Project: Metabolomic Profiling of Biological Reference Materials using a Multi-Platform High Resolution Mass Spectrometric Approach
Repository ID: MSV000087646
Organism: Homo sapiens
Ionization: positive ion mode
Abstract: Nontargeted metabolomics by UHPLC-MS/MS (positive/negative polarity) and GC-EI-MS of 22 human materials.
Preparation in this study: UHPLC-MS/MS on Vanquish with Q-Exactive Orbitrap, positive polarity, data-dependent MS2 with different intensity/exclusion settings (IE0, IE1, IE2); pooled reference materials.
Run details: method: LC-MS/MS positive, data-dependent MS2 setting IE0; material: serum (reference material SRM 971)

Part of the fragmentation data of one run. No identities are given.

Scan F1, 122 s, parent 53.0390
mz_array = { 50.016, 51.023, 53.039 };
intensity_array = { 3, 4, 100 };

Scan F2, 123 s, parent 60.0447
mz_array = { 54.006, 60.045 };
intensity_array = { 1, 100 };

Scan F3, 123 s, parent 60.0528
mz_array = { 54.006, 60.053 };
intensity_array = { 1, 100 };

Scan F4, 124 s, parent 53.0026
mz_array = { 50.016, 51.023, 53.003 };
intensity_array = { 1, 1, 100 };

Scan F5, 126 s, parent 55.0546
mz_array = { 51.023, 53.003, 53.039, 55.055 };
intensity_array = { 1, 15, 32, 100 };

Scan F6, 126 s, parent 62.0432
mz_array = { 62.032, 62.037, 62.043 };
intensity_array = { 25, 66, 100 };

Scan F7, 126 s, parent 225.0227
mz_array = { 116.091, 157.997, 163.891, 200.045, 207.032, 207.996, 209.030 };
intensity_array = { 48, 60, 43, 53, 100, 62, 51 };

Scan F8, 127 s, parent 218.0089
mz_array = { 82.914, 92.080, 102.982, 133.931, 138.016, 163.941, 181.950, 184.976, 190.014, 198.073, 218.009 };
intensity_array = { 4, 6, 13, 6, 54, 6, 5, 5, 17, 4, 100 };

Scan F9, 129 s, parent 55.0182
mz_array = { 51.023, 53.003, 53.039, 55.018 };
intensity_array = { 5, 40, 100, 25 };

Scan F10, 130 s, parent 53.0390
mz_array = { 53.003, 53.039 };
intensity_array = { 100, 13 };

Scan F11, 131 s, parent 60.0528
mz_array = { 54.006, 60.053 };
intensity_array = { 1, 100 };

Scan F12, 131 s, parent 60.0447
mz_array = { 54.006, 60.045 };
intensity_array = { 2, 100 };

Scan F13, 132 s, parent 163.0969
mz_array = { 73.047, 84.960, 85.029, 90.948, 91.057, 93.037, 99.044, 105.003, 116.964, 121.065, 121.101, 134.974, 144.958, 149.045 };
intensity_array = { 25, 5, 4, 5, 100, 9, 3, 6, 6, 3, 4, 5, 4, 12 };

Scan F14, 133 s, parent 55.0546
mz_array = { 51.023, 53.003, 53.039, 55.055 };
intensity_array = { 2, 13, 34, 100 };

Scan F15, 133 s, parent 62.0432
mz_array = { 51.498, 62.043 };
intensity_array = { 2, 100 };

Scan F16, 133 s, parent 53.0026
mz_array = { 53.003, 53.039 };
intensity_array = { 100, 13 };

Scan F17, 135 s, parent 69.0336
mz_array = { 53.003, 69.034 };
intensity_array = { 7, 100 };

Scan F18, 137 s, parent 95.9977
mz_array = { 51.995, 52.992, 53.002, 53.992, 54.947, 61.029, 61.036, 68.050, 68.058, 70.942, 77.974, 78.978, 88.952, 95.998 };
intensity_array = { 100, 23, 4, 2, 4, 2, 2, 3, 2, 5, 2, 6, 3, 49 };

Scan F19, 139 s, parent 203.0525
mz_array = { 59.024, 70.065, 84.044, 93.087, 118.963, 185.000, 203.053 };
intensity_array = { 4, 4, 5, 4, 5, 5, 100 };

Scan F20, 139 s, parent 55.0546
mz_array = { 51.023, 53.003, 53.039, 55.055 };
intensity_array = { 1, 15, 34, 100 };

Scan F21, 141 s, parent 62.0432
mz_array = { 62.032, 62.037, 62.043 };
intensity_array = { 26, 58, 100 };

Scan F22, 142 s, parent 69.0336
mz_array = { 53.003, 69.034 };
intensity_array = { 7, 100 };

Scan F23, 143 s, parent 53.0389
mz_array = { 53.003, 53.039 };
intensity_array = { 100, 13 };

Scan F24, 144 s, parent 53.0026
mz_array = { 51.023, 53.003 };
intensity_array = { 1, 100 };

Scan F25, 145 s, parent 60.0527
mz_array = { 54.006, 60.053 };
intensity_array = { 1, 100 };

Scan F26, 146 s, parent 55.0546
mz_array = { 51.023, 53.003, 53.039, 55.055 };
intensity_array = { 2, 13, 34, 100 };

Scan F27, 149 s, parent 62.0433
mz_array = { 54.628, 62.043 };
intensity_array = { 3, 100 };

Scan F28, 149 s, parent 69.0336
mz_array = { 53.003, 69.034 };
intensity_array = { 7, 100 };

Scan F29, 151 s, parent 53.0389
mz_array = { 53.003, 53.039 };
intensity_array = { 100, 13 };

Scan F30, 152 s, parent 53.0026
mz_array = { 53.003, 53.039 };
intensity_array = { 100, 13 };

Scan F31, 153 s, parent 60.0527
mz_array = { 54.006, 60.053 };
intensity_array = { 1, 100 };

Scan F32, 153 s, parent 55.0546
mz_array = { 51.023, 52.978, 53.003, 53.039, 55.055 };
intensity_array = { 1, 1, 15, 33, 100 };

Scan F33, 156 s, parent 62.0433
mz_array = { 51.677, 52.188, 62.043 };
intensity_array = { 3, 3, 100 };

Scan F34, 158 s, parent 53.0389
mz_array = { 53.003, 53.039 };
intensity_array = { 100, 17 };

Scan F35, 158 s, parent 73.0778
mz_array = { 53.039, 54.042, 55.055, 56.058, 57.053, 57.058, 58.061, 61.011 };
intensity_array = { 3, 3, 81, 100, 2, 6, 19, 2 };

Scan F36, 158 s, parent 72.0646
mz_array = { 53.039, 55.055, 56.050, 57.058 };
intensity_array = { 4, 100, 4, 28 };

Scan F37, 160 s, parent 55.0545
mz_array = { 51.023, 53.003, 53.039, 55.055 };
intensity_array = { 2, 15, 38, 100 };

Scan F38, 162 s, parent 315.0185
mz_array = { 142.981, 168.997, 170.977, 188.987, 215.003, 231.034, 242.972, 242.998, 261.040, 315.019 };
intensity_array = { 8, 2, 40, 100, 76, 3, 2, 75, 3, 3 };

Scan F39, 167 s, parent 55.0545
mz_array = { 51.023, 53.003, 53.039, 55.055 };
intensity_array = { 1, 16, 38, 100 };

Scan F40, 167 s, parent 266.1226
mz_array = { 55.994, 116.965, 117.144, 142.982, 156.997, 159.012, 168.907, 185.029, 197.029, 199.044, 241.091, 243.107, 266.125 };
intensity_array = { 5, 6, 5, 13, 44, 9, 5, 13, 21, 56, 100, 51, 17 };

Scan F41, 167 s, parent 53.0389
mz_array = { 50.016, 51.023, 53.039 };
intensity_array = { 3, 7, 100 };

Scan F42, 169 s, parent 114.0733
mz_array = { 70.065, 72.081, 72.937, 73.047, 86.071, 90.948, 91.057, 108.958 };
intensity_array = { 3, 5, 100, 5, 2, 60, 22, 15 };

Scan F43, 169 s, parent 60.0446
mz_array = { 60.045, 60.053, 60.081 };
intensity_array = { 100, 95, 80 };

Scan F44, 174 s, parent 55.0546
mz_array = { 50.060, 51.023, 53.003, 53.039, 55.055 };
intensity_array = { 1, 2, 14, 33, 100 };

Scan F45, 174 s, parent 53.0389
mz_array = { 50.015, 51.023, 53.039 };
intensity_array = { 2, 8, 100 };

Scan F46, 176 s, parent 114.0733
mz_array = { 68.050, 72.081, 72.937, 73.047, 86.071, 90.948, 91.057, 108.958 };
intensity_array = { 2, 6, 100, 6, 3, 65, 24, 17 };

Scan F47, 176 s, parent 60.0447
mz_array = { 51.039, 60.045 };
intensity_array = { 1, 100 };

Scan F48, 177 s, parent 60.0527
mz_array = { 60.045, 60.053, 60.081 };
intensity_array = { 100, 91, 75 };

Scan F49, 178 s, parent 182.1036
mz_array = { 56.050, 116.966, 139.982, 156.997 };
intensity_array = { 6, 48, 100, 13 };

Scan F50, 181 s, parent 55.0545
mz_array = { 51.023, 53.003, 53.039, 55.055 };
intensity_array = { 1, 13, 35, 100 };

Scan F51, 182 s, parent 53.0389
mz_array = { 50.015, 51.023, 53.039 };
intensity_array = { 2, 8, 100 };

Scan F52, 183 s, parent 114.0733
mz_array = { 68.050, 72.081, 72.937, 73.047, 86.071, 90.948, 91.057, 108.958 };
intensity_array = { 3, 5, 100, 6, 3, 64, 26, 17 };

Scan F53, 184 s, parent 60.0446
mz_array = { 54.006, 60.045 };
intensity_array = { 1, 100 };

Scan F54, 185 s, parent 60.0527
mz_array = { 54.006, 60.053 };
intensity_array = { 2, 100 };

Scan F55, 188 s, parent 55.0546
mz_array = { 51.023, 53.003, 53.039, 55.055 };
intensity_array = { 1, 15, 37, 100 };

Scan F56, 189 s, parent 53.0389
mz_array = { 50.015, 51.023, 53.039 };
intensity_array = { 2, 8, 100 };

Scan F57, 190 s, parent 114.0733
mz_array = { 68.050, 72.081, 72.937, 73.047, 86.071, 90.948, 91.057, 108.958 };
intensity_array = { 3, 6, 100, 7, 3, 67, 28, 16 };

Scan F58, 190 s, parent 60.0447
mz_array = { 60.045, 60.053, 60.081 };
intensity_array = { 100, 93, 65 };

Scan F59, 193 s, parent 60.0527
mz_array = { 54.006, 60.053 };
intensity_array = { 1, 100 };

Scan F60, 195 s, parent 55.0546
mz_array = { 53.003, 53.039, 55.055 };
intensity_array = { 16, 36, 100 };
